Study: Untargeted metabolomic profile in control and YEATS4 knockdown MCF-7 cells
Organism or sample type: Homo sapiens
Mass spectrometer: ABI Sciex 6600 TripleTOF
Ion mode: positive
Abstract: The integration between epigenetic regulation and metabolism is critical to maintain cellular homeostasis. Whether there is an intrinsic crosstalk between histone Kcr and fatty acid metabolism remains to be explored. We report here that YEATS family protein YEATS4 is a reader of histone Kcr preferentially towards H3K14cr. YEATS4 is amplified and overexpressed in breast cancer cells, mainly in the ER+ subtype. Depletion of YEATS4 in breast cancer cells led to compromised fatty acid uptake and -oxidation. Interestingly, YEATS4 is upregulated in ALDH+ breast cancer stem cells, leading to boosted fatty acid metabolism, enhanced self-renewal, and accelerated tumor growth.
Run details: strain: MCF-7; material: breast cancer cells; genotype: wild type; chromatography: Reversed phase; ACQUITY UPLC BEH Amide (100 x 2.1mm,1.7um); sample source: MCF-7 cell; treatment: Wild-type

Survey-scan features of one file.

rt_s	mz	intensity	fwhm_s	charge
211	198.983	1.5e3	24	-
212	83.000	2.4e3	4	-
213	146.031	1.1e4	4	-
213	124.029	8.7e3	7	-
213	258.180	7.0e3	4	1
213	210.118	3.1e3	3	-
213	134.031	3.0e3	5	-
213	170.123	2.9e3	4	-
213	753.480	2.1e3	4	1
213	524.320	1.3e4	10	1
213	88.024	1.6e3	6	-
213	562.268	1.5e3	10	-
214	368.992	2.0e3	4	-
215	160.081	9.3e3	3	1
215	283.126	4.5e3	15	-
215	666.463	2.7e3	4	1
215	120.084	1.4e3	14	-
215	751.464	1.4e3	4	1
216	265.115	5.6e3	9	-
216	284.110	2.8e3	9	-
216	266.099	2.1e3	8	-
216	118.089	1.7e3	23	-
216	144.070	9.1e3	4	-
216	347.010	8.8e3	8	-
216	148.066	3.3e3	3	-
216	191.055	2.4e3	3	-
216	154.040	2.3e3	3	-
217	263.149	6.8e3	4	1
217	361.288	1.9e3	4	-
218	241.009	8.4e3	11	1
218	496.287	4.8e3	5	-
218	526.334	3.3e3	6	1
218	86.098	2.3e3	6	-
218	414.349	2.0e3	3	-
218	220.116	1.8e3	10	-
218	621.328	1.6e3	5	1
219	339.304	1.1e4	3	-
219	599.344	3.6e3	4	1
219	307.055	3.1e3	6	-
219	175.125	2.7e3	5	-
219	253.127	2.3e3	3	1
219	581.334	2.3e3	3	1
219	637.293	2.0e3	3	1
219	102.935	1.7e3	6	-
220	119.076	1.2e4	3	-
220	426.011	2.8e3	4	1
220	419.245	2.3e3	3	1
220	459.029	2.1e3	9	1
220	275.134	2.0e3	3	-
220	352.019	1.4e3	5	-
220	199.445	1.3e3	4	-
220	638.429	1.3e3	4	1
220	298.027	9.2e3	5	1
220	279.033	5.5e3	3	-
220	223.115	4.4e3	3	-
220	117.061	4.4e3	4	-
220	328.039	3.5e3	5	-
220	206.089	3.1e3	3	-
220	350.022	2.9e3	4	-
220	240.000	2.6e3	4	-
220	281.029	2.3e3	5	-
220	456.023	2.2e3	4	1
220	183.026	2.2e3	4	-
220	91.056	2.0e3	4	-
220	438.056	1.7e3	3	-
220	330.035	1.4e3	4	-
221	225.078	1.3e4	4	1
221	351.199	4.3e3	8	1
221	439.052	3.4e3	5	1
221	141.014	3.4e3	5	-
221	285.063	3.2e3	5	-
222	245.431	5.6e3	3	-
222	313.286	3.4e3	3	-
222	497.290	1.6e3	5	-
222	498.300	1.3e3	7	1
223	268.162	7.4e3	3	-
223	189.013	4.8e3	14	-
223	100.938	3.2e3	69	-
223	274.986	3.2e3	12	-
223	208.177	2.3e3	22	-
223	344.152	2.2e3	3	-
223	209.087	2.1e3	3	-
223	320.009	1.8e3	7	-
223	573.328	1.7e3	4	-
223	318.003	1.4e3	8	-
224	273.058	1.0e4	5	1
224	230.130	4.2e3	8	1
224	571.311	3.8e3	3	1
224	83.012	2.6e3	17	-
224	233.159	2.2e3	6	-
224	535.018	2.0e3	13	1
224	553.299	1.4e3	3	-
224	150.082	1.3e4	5	-
224	257.084	1.2e4	4	1
224	311.270	7.5e3	3	1
224	210.996	6.3e3	16	1
224	601.361	5.1e3	3	-
224	429.016	2.2e3	12	1
224	684.233	1.4e3	7	-
225	316.998	8.9e3	17	-
225	583.350	8.5e3	3	1
225	282.059	5.8e3	4	-
225	229.163	4.3e3	6	-
225	639.308	2.3e3	3	-
225	301.020	2.0e3	17	-
225	505.007	1.7e3	12	1
225	623.341	1.5e3	4	-
225	621.328	1.5e3	5	1
225	74.098	1.5e3	3	-
226	487.197	1.3e4	3	1
226	158.122	5.0e3	3	-
226	302.159	3.1e3	6	-
226	176.044	2.5e3	4	-
226	274.175	1.5e3	4	-
226	581.332	5.1e3	3	1
226	599.345	3.8e3	3	1
227	262.129	1.4e3	5	-
228	237.063	1.6e3	3	-
229	555.317	5.0e3	4	1
229	573.327	3.0e3	4	1
229	399.004	2.4e3	13	-
229	227.196	2.1e3	3	-
229	455.330	1.8e3	4	1
230	286.986	1.1e4	13	1
230	271.007	2.5e3	7	-
230	326.159	2.3e3	4	1
230	474.995	1.7e3	12	1
231	197.135	2.9e3	4	-
231	553.299	2.3e3	4	1
231	444.982	2.3e3	13	1
231	571.313	1.8e3	4	-
231	152.075	2.8e3	10	1
231	244.973	2.5e3	9	-
231	368.992	2.4e3	13	1
231	102.971	2.0e3	13	-
231	185.087	1.9e3	3	-
232	104.110	9.7e3	9	1
232	214.961	3.3e3	7	1
232	251.054	2.1e3	3	-
233	118.089	4.2e3	8	-
233	180.984	2.8e3	10	-
233	338.981	2.7e3	8	-
233	226.091	1.3e3	7	-
234	608.348	1.8e3	2	-
235	79.056	1.4e4	4	1
235	191.091	1.3e4	4	-
235	248.086	1.3e4	5	1
235	91.057	1.1e4	4	-
235	391.110	1.0e4	5	-
235	102.049	8.1e3	4	-
235	518.235	7.2e3	3	1
235	286.584	6.1e3	3	-
235	119.723	5.8e3	4	-
235	737.250	5.5e3	2	-
235	388.100	4.5e3	4	-
235	252.180	3.6e3	4	-
235	451.670	3.5e3	2	-
235	413.171	3.5e3	3	-
235	721.271	2.8e3	3	1
235	216.113	2.5e3	4	-
235	294.076	2.4e3	4	-
235	463.159	2.3e3	2	-
235	591.670	2.3e3	3	-
235	210.058	2.0e3	7	-
235	375.130	1.6e3	5	-
236	611.174	1.1e4	3	-
236	573.226	1.1e4	3	-
236	170.066	9.2e3	2	-
236	245.068	8.5e3	5	1
236	117.060	8.0e3	3	-
236	93.072	7.8e3	4	-
236	353.148	7.5e3	4	1
236	119.076	6.1e3	4	-
236	307.157	6.0e3	3	-
236	130.069	5.8e3	3	-
236	557.249	5.3e3	2	-
236	282.038	4.4e3	4	-
236	387.100	4.3e3	3	-
236	115.058	4.2e3	3	-
236	143.078	3.6e3	3	-
236	148.079	3.6e3	4	-
236	105.073	3.4e3	3	-
236	595.203	3.1e3	4	-
236	229.091	3.0e3	5	-
236	407.607	2.7e3	3	-
236	373.119	2.7e3	4	-
236	142.069	2.6e3	4	-
236	490.148	2.4e3	3	-
236	798.243	2.3e3	4	-
236	262.085	2.3e3	3	-
236	427.116	2.2e3	4	-
236	584.182	2.2e3	4	-
236	98.073	2.0e3	5	-
236	482.163	1.7e3	3	-
236	623.200	1.6e3	3	-
237	243.053	1.1e4	5	-
237	447.149	9.0e3	3	1
237	650.187	5.8e3	4	-
237	392.164	3.4e3	3	-
237	306.091	3.4e3	5	2
237	223.546	3.0e3	2	-
237	689.200	2.3e3	3	-
237	776.257	2.3e3	5	1
237	165.589	1.8e3	4	-
237	506.112	1.7e3	3	-
237	231.459	1.1e4	5	-
237	195.069	1.1e4	4	-
237	303.076	1.0e4	6	1
237	85.031	9.0e3	4	-
237	485.300	8.4e3	3	-
237	287.097	5.7e3	3	-
237	467.097	5.1e3	5	-
237	430.121	3.9e3	5	-
237	346.058	3.1e3	6	1
237	435.201	3.0e3	3	-
237	403.091	2.9e3	5	-
237	684.233	1.5e3	6	-
237	208.035	1.5e3	5	-
237	759.245	1.5e3	3	-
237	451.122	1.5e3	7	-
238	330.136	1.2e4	4	1
238	392.049	4.0e3	6	-
238	270.070	2.3e3	7	-
238	325.061	2.2e3	6	-
238	302.021	2.0e3	5	-
238	401.051	2.0e3	4	-
238	316.056	2.0e3	5	-
238	598.170	1.6e3	2	-
238	333.089	1.6e3	6	-
238	286.048	1.1e4	4	-
238	362.036	9.7e3	7	1
238	180.984	5.4e3	4	-
238	414.966	2.7e3	4	-
238	250.084	2.0e3	7	-
238	84.047	1.5e3	43	-
238	327.018	1.5e3	4	-
239	192.094	3.2e3	4	-
239	338.979	2.3e3	3	-
239	329.015	1.6e3	4	-
240	286.987	6.9e3	2	-
240	320.027	2.6e3	5	-
240	274.986	2.3e3	5	-
240	172.949	1.4e3	3	-
240	240.996	5.7e3	6	-
240	214.962	3.6e3	4	-
240	72.083	2.0e3	3	-
240	610.211	1.7e3	4	-
240	298.004	1.5e3	5	-
241	104.110	9.0e3	7	-
241	198.984	1.5e3	5	-
241	238.104	1.4e3	6	-
242	238.102	1.9e3	4	-
242	504.189	7.4e3	5	1
242	252.598	4.1e3	6	-
242	374.151	3.9e3	4	-
242	337.122	3.2e3	5	2
242	229.094	2.7e3	8	-
242	394.684	2.4e3	4	2
242	402.674	2.4e3	4	-
242	276.059	2.3e3	4	-
242	227.615	2.2e3	4	-
242	543.201	1.9e3	4	-
242	310.159	1.7e3	3	-
242	176.071	1.6e3	6	-
242	804.341	1.6e3	4	-
242	657.273	1.5e3	4	-
242	387.188	1.5e3	6	2
242	271.143	1.4e3	5	-
243	214.100	1.4e4	6	-
243	361.179	1.1e4	3	1
243	320.130	1.1e4	4	2
243	260.063	1.0e4	4	-
243	342.183	8.5e3	4	-
243	345.201	7.7e3	4	1
243	222.105	7.5e3	4	-
243	416.276	7.0e3	3	1
243	432.255	6.8e3	3	1
243	301.657	5.8e3	3	-
243	293.166	5.5e3	3	2
243	385.681	5.2e3	4	2
243	174.045	4.6e3	3	-
243	377.692	4.4e3	3	2
243	175.125	4.2e3	5	-
243	473.223	4.0e3	4	-
243	454.226	4.0e3	3	-
243	186.083	3.9e3	4	-
243	244.610	3.8e3	4	-
243	318.148	3.5e3	4	2
243	462.214	3.5e3	3	2
243	237.114	3.5e3	3	-
243	321.640	3.4e3	4	-
243	305.149	3.1e3	4	-
243	623.287	3.0e3	3	1
243	228.099	3.0e3	6	-
243	585.325	2.9e3	3	1
243	770.351	2.8e3	3	1
243	359.200	2.6e3	4	-
243	514.250	2.6e3	4	-
243	195.104	2.4e3	5	-
243	138.058	2.3e3	7	-
243	470.706	2.3e3	3	-
243	488.212	2.3e3	4	1
243	471.714	2.3e3	4	-
243	487.196	2.3e3	4	2
243	348.065	2.1e3	4	-
243	426.045	2.0e3	4	-
243	286.179	2.0e3	3	-
243	216.097	2.0e3	5	-
243	110.075	1.8e3	5	-
243	530.227	1.8e3	4	-
243	463.725	1.8e3	3	2
243	151.081	1.8e3	3	-
243	366.706	1.6e3	3	-
243	287.175	1.6e3	4	-
243	601.303	1.5e3	3	-
243	466.239	1.5e3	5	-
243	450.263	1.4e3	4	-
243	168.071	1.4e3	6	-
243	341.149	1.4e3	6	-
243	607.307	1.4e3	3	-
244	324.066	1.2e4	3	1
244	589.195	7.3e3	3	-
244	302.665	3.9e3	4	-
244	383.149	2.7e3	6	1
244	138.060	2.2e3	7	-
244	552.210	1.6e3	5	-
244	326.158	1.3e3	5	-
245	399.128	9.7e3	5	1
245	357.122	3.1e3	10	-
245	130.101	2.4e3	10	-
245	70.067	2.0e3	13	-
245	284.591	1.6e3	4	-
245	402.148	1.5e3	7	-
245	297.165	1.4e3	3	-
245	382.083	1.7e3	7	-
246	410.057	1.7e3	8	-
246	486.046	1.5e3	10	-
247	245.069	2.1e3	8	-
247	433.116	2.0e3	11	1
247	286.986	1.9e3	8	-
248	546.353	1.1e4	4	1
248	203.110	4.2e3	3	-
248	139.102	3.1e3	5	-
248	369.126	1.8e3	8	-
248	136.066	5.8e3	8	-
248	219.142	3.6e3	5	-
248	246.103	1.9e3	5	-
248	113.111	1.6e3	5	-
250	204.041	5.2e3	9	-
250	229.163	4.0e3	5	-
250	253.137	3.0e3	3	-
250	275.122	2.1e3	4	-
251	240.996	6.9e3	10	-
251	338.981	3.4e3	8	1
251	362.036	2.5e3	8	1
251	317.114	2.2e3	5	-
251	495.258	2.2e3	3	-
251	198.983	1.4e3	8	-
251	351.099	1.3e3	3	-
252	307.134	7.4e3	3	1
252	214.961	4.8e3	8	1
252	414.969	2.9e3	8	1
253	270.212	5.5e3	3	-
253	271.144	1.5e3	10	-
253	657.271	1.4e3	5	-
254	399.127	1.2e4	9	1
254	319.165	1.1e4	4	-
254	323.138	1.0e4	4	1
254	69.072	1.0e4	4	-
254	361.179	9.0e3	5	1
254	285.177	8.6e3	3	-
254	416.277	6.8e3	3	1
254	385.682	6.3e3	3	2
254	345.201	5.8e3	4	1
254	377.690	5.4e3	3	-
254	504.189	4.9e3	5	1
254	454.226	3.9e3	3	1
254	585.324	3.1e3	3	1
254	514.249	2.8e3	4	1
254	244.611	2.8e3	5	-
254	228.099	2.7e3	9	-
254	337.121	2.7e3	3	-
254	770.351	2.7e3	3	1
254	195.104	2.7e3	6	-
254	623.286	2.4e3	3	-
254	462.716	2.3e3	3	-
254	470.703	2.1e3	3	-
254	488.214	2.0e3	7	-
254	286.177	2.0e3	5	-
254	699.277	2.0e3	6	-
254	234.071	1.8e3	7	-
254	366.706	1.7e3	3	-
254	350.125	1.6e3	4	-
254	601.304	1.6e3	3	-
254	530.225	1.6e3	3	-
254	394.684	1.5e3	3	-
254	466.240	1.4e3	4	-
255	214.100	1.3e4	9	1
255	320.128	8.9e3	3	2
255	342.183	6.3e3	4	-
